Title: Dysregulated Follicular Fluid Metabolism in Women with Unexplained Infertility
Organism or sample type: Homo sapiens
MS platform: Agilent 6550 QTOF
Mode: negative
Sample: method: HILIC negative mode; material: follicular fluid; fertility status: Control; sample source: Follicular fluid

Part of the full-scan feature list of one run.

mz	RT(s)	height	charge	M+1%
387.0894	1302	1.4e3	-	-
154.9883	1302	1.1e3	-	-
194.9884	1302	1.0e3	-	-
576.4186	1302	9.6e2	-	-
817.0132	1302	8.5e2	-	-
773.0061	1302	8.2e2	-	-
400.9851	1302	7.4e2	-	-
202.9880	1302	6.4e2	-	-
232.9181	1303	1.1e3	-	-
387.0931	1303	1.1e3	-	-
542.9984	1303	8.3e2	-	-
989.0165	1303	8.2e2	-	-
538.9974	1303	8.2e2	-	-
693.0062	1303	7.6e2	-	-
805.0128	1303	7.5e2	-	-
598.9991	1303	7.5e2	-	-
442.0960	1303	7.2e2	-	-
303.1926	1305	9.4e2	-	-
523.2329	1305	9.4e2	-	-
318.0555	1305	8.7e2	-	-
701.0010	1305	8.7e2	-	-
517.0009	1305	8.1e2	-	-
901.0083	1305	7.8e2	-	-
671.0042	1305	7.7e2	-	-
602.4344	1305	7.7e2	-	-
732.9983	1305	7.7e2	-	-
809.0009	1305	7.6e2	-	-
474.9987	1305	7.3e2	-	-
466.9954	1305	7.2e2	-	-
725.0037	1309	9.4e2	-	-
427.0756	1309	8.3e2	-	-
857.0175	1309	7.3e2	-	-
665.0073	1309	7.1e2	-	-
584.9985	1309	6.8e2	-	-
343.0997	1312	1.6e3	-	-
171.0044	1312	1.2e3	-	-
919.0181	1312	7.8e2	-	-
728.9981	1312	7.3e2	-	-
592.4362	1313	1.1e3	-	-
158.9825	1313	9.3e2	-	-
735.0006	1313	8.2e2	-	-
736.9967	1313	8.1e2	-	-
931.0192	1313	8.1e2	-	-
228.9855	1313	7.2e2	-	-
290.9760	1313	7.0e2	-	-
283.0996	1314	8.9e2	-	-
831.0009	1314	7.8e2	-	-
382.9882	1314	7.4e2	-	-
500.9895	1314	6.6e2	-	-
144.9872	1316	1.5e3	-	-
275.1611	1316	1.5e3	-	-
281.1345	1316	1.2e3	-	-
434.9984	1316	9.5e2	-	-
215.0196	1316	9.1e2	-	-
953.0123	1316	8.4e2	-	-
365.9832	1316	8.1e2	-	-
584.9909	1316	8.0e2	-	-
530.9910	1316	7.4e2	-	-
342.9910	1316	7.1e2	-	-
338.9770	1319	9.4e2	-	-
889.0144	1319	8.8e2	-	-
967.0049	1319	8.4e2	-	-
683.0111	1319	8.2e2	-	-
548.9993	1319	8.1e2	-	-
620.9948	1319	8.0e2	-	-
506.9934	1319	7.4e2	-	-
342.1917	1322	1.3e3	-	-
287.1144	1322	1.2e3	-	-
283.1296	1322	9.0e2	-	-
455.1080	1322	9.0e2	-	-
588.9965	1322	9.0e2	-	-
745.0125	1322	8.6e2	-	-
819.0031	1322	8.1e2	-	-
659.0028	1322	7.8e2	-	-
414.9902	1322	7.6e2	-	-
537.2414	1322	7.0e2	-	-
298.9900	1322	6.9e2	-	-
554.9975	1322	6.7e2	-	-
875.0187	1322	6.6e2	-	-
488.9797	1322	6.4e2	-	-
198.8343	1323	1.3e3	-	-
352.9882	1323	8.2e2	-	-
290.9802	1323	7.5e2	-	-
211.9998	1325	1.5e3	-	-
389.1128	1325	9.7e2	-	-
831.0131	1325	9.0e2	-	-
793.0059	1325	8.0e2	-	-
807.0084	1325	7.9e2	-	-
937.0081	1325	7.7e2	-	-
899.0147	1325	7.6e2	-	-
678.9937	1325	7.2e2	-	-
790.9988	1325	6.9e2	-	-
482.9792	1325	6.7e2	-	-
476.9949	1325	6.3e2	-	-
604.9967	1328	1.0e3	-	-
462.9920	1328	8.7e2	-	-
544.9954	1328	8.7e2	-	-
454.9912	1328	8.2e2	-	-
558.9901	1328	8.2e2	-	-
638.9936	1328	8.1e2	-	-
387.0920	1328	8.0e2	-	-
718.9951	1328	7.9e2	-	-
883.0184	1328	7.7e2	-	-
777.0091	1328	7.7e2	-	-
805.0032	1328	7.6e2	-	-
867.0033	1328	7.4e2	-	-
691.0131	1328	7.2e2	-	-
118.0259	1328	6.9e2	-	-
457.1059	1328	6.4e2	-	-
213.9580	1331	1.6e3	-	-
307.0303	1331	1.1e3	-	-
237.0706	1331	1.0e3	-	-
843.0113	1331	9.2e2	-	-
660.9982	1331	8.6e2	-	-
352.9948	1331	7.9e2	-	-
979.0211	1331	7.5e2	-	-
320.9942	1331	6.8e2	-	-
295.1270	1333	1.1e3	-	-
372.1073	1333	9.1e2	-	-
398.1499	1333	8.8e2	-	-
983.0202	1333	8.1e2	-	-
847.0104	1333	8.1e2	-	-
571.0018	1333	8.0e2	-	-
701.0020	1333	7.9e2	-	-
857.0157	1333	7.7e2	-	-
959.0217	1333	7.7e2	-	-
655.0002	1333	7.7e2	-	-
516.9947	1333	7.5e2	-	-
995.0137	1333	7.0e2	-	-
526.9922	1333	6.9e2	-	-
330.0787	1333	6.9e2	-	-
520.9847	1333	6.7e2	-	-
372.9856	1334	1.0e3	-	-
799.0110	1334	9.2e2	-	-
253.0143	1334	8.9e2	-	-
590.9964	1334	8.8e2	-	-
684.9982	1334	8.2e2	-	-
309.0444	1334	8.0e2	-	-
673.0003	1334	7.3e2	-	-
489.2664	1334	7.1e2	-	-
121.0251	1334	6.1e2	-	-
614.9924	1334	5.9e2	-	-
373.0887	1337	1.0e3	-	-
485.1693	1337	1.0e3	-	-
574.9959	1337	9.1e2	-	-
300.9875	1337	8.5e2	-	-
796.9988	1337	7.4e2	-	-
542.9999	1337	7.3e2	-	-
356.9884	1337	7.0e2	-	-
432.9955	1337	6.8e2	-	-
518.9987	1337	6.8e2	-	-
566.9997	1337	6.5e2	-	-
960.7233	1337	6.2e2	-	-
988.7539	1339	1.3e3	-	-
745.0019	1339	8.9e2	-	-
303.1915	1339	8.6e2	-	-
907.0251	1339	8.5e2	-	-
568.9968	1339	8.5e2	-	-
663.0000	1339	8.1e2	-	-
965.0255	1339	8.0e2	-	-
630.9967	1339	8.0e2	-	-
829.0157	1339	7.7e2	-	-
596.9912	1339	7.3e2	-	-
524.9909	1339	7.1e2	-	-
627.0025	1339	6.9e2	-	-
538.9930	1339	6.8e2	-	-
126.0256	1342	8.5e2	-	-
867.0126	1342	8.1e2	-	-
741.0095	1342	7.6e2	-	-
220.0586	1342	7.4e2	-	-
641.0023	1342	7.4e2	-	-
338.9865	1342	7.3e2	-	-
154.9896	1342	7.2e2	-	-
480.9893	1342	6.5e2	-	-
492.9980	1342	6.5e2	-	-
361.0944	1344	1.0e3	-	-
837.0111	1344	8.2e2	-	-
779.0112	1344	7.7e2	-	-
901.0137	1344	7.6e2	-	-
383.3428	1344	7.0e2	-	-
760.9895	1344	6.6e2	-	-
254.0375	1345	1.1e3	-	-
592.9954	1345	9.5e2	-	-
703.0047	1345	8.3e2	-	-
645.0006	1345	8.2e2	-	-
528.9964	1345	8.1e2	-	-
632.9988	1345	8.1e2	-	-
526.9948	1345	7.6e2	-	-
774.9926	1345	7.5e2	-	-
601.0005	1345	7.2e2	-	-
869.0018	1345	7.2e2	-	-
372.9956	1345	6.6e2	-	-
438.2723	1345	6.5e2	-	-
542.1938	1345	5.5e2	-	-
288.9855	1348	9.3e2	-	-
457.1724	1348	9.2e2	-	-
589.0034	1348	9.1e2	-	-
678.9847	1348	8.4e2	-	-
628.5488	1348	8.3e2	-	-
118.0258	1348	7.9e2	-	-
558.1901	1348	7.6e2	-	-
728.9988	1348	7.5e2	-	-
989.0081	1348	7.2e2	-	-
454.9948	1348	7.2e2	-	-
474.9976	1348	6.8e2	-	-
396.9910	1348	6.6e2	-	-
468.9960	1348	6.3e2	-	-
208.8396	1348	6.1e2	-	-
375.0042	1350	1.1e3	-	-
213.0155	1350	8.3e2	-	-
355.1852	1350	8.0e2	-	-
323.1588	1350	7.8e2	-	-
660.9951	1350	7.4e2	-	-
977.0110	1350	7.3e2	-	-
995.0397	1350	6.4e2	-	-
573.2454	1350	6.0e2	-	-
428.9911	1350	5.8e2	-	-
389.1057	1352	1.1e3	-	-
190.9516	1352	1.0e3	-	-
572.9995	1352	8.8e2	-	-
594.9984	1352	7.9e2	-	-
398.9985	1352	7.1e2	-	-
897.0228	1352	6.6e2	-	-
552.9998	1352	6.2e2	-	-
138.0152	1355	9.0e2	-	-
665.0080	1355	8.8e2	-	-
560.9983	1355	8.6e2	-	-
548.9893	1355	8.3e2	-	-
799.0029	1355	8.0e2	-	-
993.0173	1355	8.0e2	-	-
941.0211	1355	8.0e2	-	-
618.9935	1355	7.4e2	-	-
639.0076	1355	7.3e2	-	-
332.9908	1355	7.2e2	-	-
466.9993	1355	6.2e2	-	-
972.0244	1355	6.0e2	-	-
380.9862	1355	5.9e2	-	-
637.0086	1356	8.8e2	-	-
327.0108	1356	8.6e2	-	-
642.9941	1356	8.5e2	-	-
582.9885	1356	7.9e2	-	-
737.0019	1356	7.7e2	-	-
494.9978	1356	7.5e2	-	-
431.1573	1356	7.4e2	-	-
376.9974	1356	7.4e2	-	-
759.0064	1356	7.0e2	-	-
725.0028	1356	7.0e2	-	-
325.0037	1357	1.1e3	-	-
286.7648	1357	8.8e2	-	-
206.9831	1357	6.6e2	-	-
432.9828	1357	6.3e2	-	-
710.9962	1359	8.5e2	-	-
280.9783	1359	7.8e2	-	-
877.0178	1359	7.8e2	-	-
870.0149	1359	6.2e2	-	-
328.9785	1362	8.6e2	-	-
301.0627	1366	1.0e3	-	-
905.0171	1366	7.5e2	-	-
901.0140	1366	7.4e2	-	-
401.0714	1366	7.3e2	-	-
538.9990	1366	7.3e2	-	-
777.0141	1366	6.6e2	-	-
298.9885	1366	6.4e2	-	-
420.9907	1366	6.1e2	-	-
448.9974	1367	8.9e2	-	-
432.9909	1367	8.0e2	-	-
130.9899	1367	7.6e2	-	-
975.0094	1367	7.2e2	-	-
502.1972	1367	6.9e2	-	-
485.2687	1367	6.6e2	-	-
352.9902	1367	6.5e2	-	-
460.9944	1367	6.3e2	-	-
530.9920	1367	6.2e2	-	-
450.0956	1367	5.4e2	-	-
121.9402	1368	9.0e2	-	-
204.9848	1368	8.1e2	-	-
414.9930	1368	7.0e2	-	-
867.0006	1368	6.4e2	-	-
140.9833	1369	1.1e3	-	-
546.9997	1369	6.6e2	-	-
457.1681	1369	6.5e2	-	-
987.0250	1370	8.7e2	-	-
711.0058	1370	8.4e2	-	-
957.0242	1370	8.1e2	-	-
300.9873	1370	7.8e2	-	-
985.0318	1370	7.6e2	-	-
133.9874	1370	6.7e2	-	-
799.0125	1372	8.4e2	-	-
797.0121	1372	8.3e2	-	-
372.9857	1372	7.9e2	-	-
626.9971	1372	7.1e2	-	-
400.9862	1372	7.0e2	-	-
763.0045	1372	6.3e2	-	-
146.9823	1372	5.7e2	-	-
881.0089	1375	8.8e2	-	-
613.0032	1375	7.9e2	-	-
765.0006	1375	7.1e2	-	-
761.0007	1375	6.9e2	-	-
